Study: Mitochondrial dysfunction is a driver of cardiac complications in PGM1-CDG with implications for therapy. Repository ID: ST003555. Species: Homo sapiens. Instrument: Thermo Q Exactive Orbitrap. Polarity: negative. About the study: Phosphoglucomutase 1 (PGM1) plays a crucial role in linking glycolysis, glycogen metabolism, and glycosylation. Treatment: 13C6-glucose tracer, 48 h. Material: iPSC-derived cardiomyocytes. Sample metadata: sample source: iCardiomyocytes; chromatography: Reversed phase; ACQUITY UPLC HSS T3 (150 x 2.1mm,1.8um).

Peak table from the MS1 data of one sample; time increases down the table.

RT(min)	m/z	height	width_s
26.41	312.290	8.7e6	13
26.41	363.228	1.0e6	16
26.41	309.170	8.2e5	12
26.42	284.242	6.9e5	15
26.43	169.012	5.2e5	232
26.44	369.239	3.5e6	13
26.44	392.244	4.7e5	12
26.45	283.239	4.3e6	16
26.45	309.218	1.5e6	26
26.45	319.215	1.0e6	16
26.45	384.239	6.9e5	24
26.48	262.181	1.2e6	17
26.48	240.197	7.9e5	11
26.49	239.129	4.3e6	11
26.49	75.009	2.3e6	2
26.49	242.213	1.7e6	3
26.49	395.328	1.5e6	10
26.49	427.282	1.0e6	16
26.49	195.139	8.5e5	10
26.49	258.207	6.7e5	6
26.50	254.212	5.6e5	18
26.51	412.270	7.1e5	17
26.52	339.301	7.3e6	17
26.52	198.114	1.1e6	19
26.52	375.278	1.0e6	16
26.52	377.244	5.5e5	13
26.52	385.307	1.1e6	20
26.52	566.455	7.2e5	11
26.53	75.009	3.7e6	2
26.53	89.025	2.7e6	2
26.53	117.019	1.3e6	2
26.53	407.255	5.3e5	13
26.54	400.326	4.7e6	16
26.54	278.176	2.7e6	13
26.55	227.176	3.3e6	12
26.55	183.187	3.1e6	10
26.55	340.304	1.6e6	16
26.55	238.218	7.1e5	10
26.55	181.171	7.0e5	9
26.56	401.338	1.2e6	17
26.56	234.150	1.2e6	20
26.56	318.184	8.5e5	25
26.56	305.163	5.7e5	10
26.57	342.228	1.6e7	25
26.57	340.212	6.0e6	61
26.57	496.340	1.3e6	6
26.57	316.168	4.8e5	14
26.58	269.187	9.1e6	13
26.58	199.145	8.8e6	13
26.58	329.208	1.5e6	13
26.58	345.247	1.1e6	20
26.58	241.192	6.2e5	16
26.59	236.129	2.0e6	16
26.60	216.160	2.2e6	12
26.61	154.088	1.4e6	82
26.61	320.223	1.2e6	18
26.61	236.166	1.0e6	21
26.61	366.228	5.5e5	151
26.61	313.249	4.5e5	20
26.61	251.153	4.5e5	10
26.63	702.517	1.9e6	8
26.63	325.201	1.7e6	14
26.64	316.249	1.9e6	14
26.64	256.228	1.0e6	14
26.64	384.242	7.9e5	6
26.65	276.160	1.1e7	10
26.65	435.248	5.0e5	13
26.66	219.143	6.2e5	251
26.67	697.538	2.9e6	10
26.67	347.233	7.4e5	29
26.67	629.465	7.2e5	10
26.67	349.262	4.5e5	13
26.68	575.419	2.5e6	16
26.68	294.171	2.2e6	28
26.68	259.137	9.9e5	13
26.69	436.282	6.4e5	14
26.70	356.243	8.4e5	28
26.70	480.218	8.4e5	16
26.70	319.202	5.9e5	12
26.72	393.275	7.0e5	19
26.74	266.212	7.8e6	14
26.74	306.171	6.5e5	14
26.75	373.270	1.2e6	20
26.75	409.271	9.2e5	14
26.75	302.189	6.1e5	16
26.75	282.199	5.1e5	16
26.75	326.233	1.0e7	17
26.75	300.218	2.3e6	20
26.76	655.481	4.9e5	7
26.77	384.242	5.2e5	5
26.78	281.223	1.4e7	14
26.78	306.207	7.8e6	11
26.78	327.229	1.4e6	16
26.78	317.200	9.6e5	13
26.78	380.244	6.6e5	16
26.78	508.376	5.3e5	13
26.79	312.290	1.2e7	16
26.79	212.166	1.2e7	15
26.79	256.192	3.1e6	12
26.79	128.108	2.5e6	21
26.81	342.300	4.9e6	14
26.81	299.205	1.0e6	36
26.82	358.223	2.9e6	20
26.83	356.207	1.9e6	17
26.83	260.187	1.0e6	25
26.83	374.218	9.4e5	13
26.83	379.223	5.7e5	13
26.84	227.165	5.8e5	14
26.84	248.165	5.1e5	20
26.85	313.213	4.2e6	12
26.85	200.166	1.5e6	27
26.85	257.187	8.2e5	12
26.85	423.323	6.2e5	21
26.86	373.234	8.2e5	19
26.86	493.365	5.3e5	16
26.88	301.205	7.5e5	6
26.88	525.355	5.5e5	15
26.89	325.249	3.5e6	15
26.89	428.313	4.5e5	30
26.90	453.370	9.2e6	19
26.92	115.077	1.9e6	17
26.93	116.929	8.9e6	115
26.93	100.934	8.9e6	119
26.93	393.348	6.7e6	20
26.93	395.291	4.4e6	33
26.93	454.373	2.6e6	18
26.93	337.285	2.1e6	16
26.93	357.275	1.2e6	22
26.93	429.325	6.8e5	9
26.93	495.344	4.7e5	10
26.94	290.197	2.8e6	13
26.94	275.186	1.8e6	18
26.94	265.181	1.2e6	13
26.96	397.307	2.2e6	14
26.97	125.097	1.4e6	25
26.97	295.239	1.1e6	21
26.97	258.207	4.7e5	19
26.99	666.470	5.5e5	11
27.00	716.533	8.5e5	10
27.00	594.413	7.6e5	13
27.01	735.527	8.4e6	6
27.01	449.263	4.3e6	10
27.01	128.108	2.7e6	9
27.01	757.508	1.0e6	7
27.02	467.186	2.6e6	11
27.02	636.460	7.1e5	8
27.02	463.248	5.4e5	10
27.02	578.418	5.2e5	11
27.03	369.239	2.8e6	15
27.03	332.270	8.5e5	14
27.03	249.149	5.3e5	10
27.04	309.218	4.4e6	14
27.04	677.486	1.5e6	9
27.05	293.187	1.9e6	11
27.05	315.228	1.6e6	13
27.05	717.516	9.9e5	10
27.06	413.302	3.3e6	25
27.06	650.475	7.1e5	14
27.07	663.470	6.6e5	9
27.08	245.187	7.1e6	17
27.08	295.202	5.4e6	16
27.08	355.223	9.5e5	28
27.08	439.354	9.2e5	25
27.08	648.460	5.1e5	13
27.08	239.126	4.5e5	12
27.09	263.213	1.9e6	14
27.09	323.233	1.1e6	15
27.09	144.103	5.8e5	218
27.11	305.208	2.0e6	18
27.12	169.087	9.3e5	15
27.12	296.206	9.1e5	14
27.12	220.134	7.8e5	18
27.13	296.186	3.1e6	16
27.14	339.264	5.7e5	17
27.15	237.137	2.4e6	14
27.15	252.197	1.2e6	16
27.15	366.301	1.1e6	14
27.15	394.260	8.4e5	19
27.15	168.103	6.1e5	26
27.16	278.176	7.7e6	11
27.16	480.345	2.2e6	19
27.16	399.286	1.3e6	16
27.16	285.218	7.5e5	29
27.16	395.328	5.6e5	14
27.17	212.202	7.0e5	9
27.18	349.249	1.3e7	17
27.18	386.254	1.7e6	35
27.18	174.114	6.4e5	275
27.18	326.295	5.3e5	3
27.19	355.231	9.8e5	18
27.19	293.223	9.1e5	19
27.20	334.238	6.8e6	11
27.20	447.134	1.7e6	9
27.20	653.620	1.5e6	6
27.20	386.327	8.2e5	11
27.20	485.433	7.0e5	11
27.20	422.294	6.6e5	10
27.21	354.228	4.9e6	17
27.21	408.309	2.5e6	12
27.21	169.124	1.1e6	18
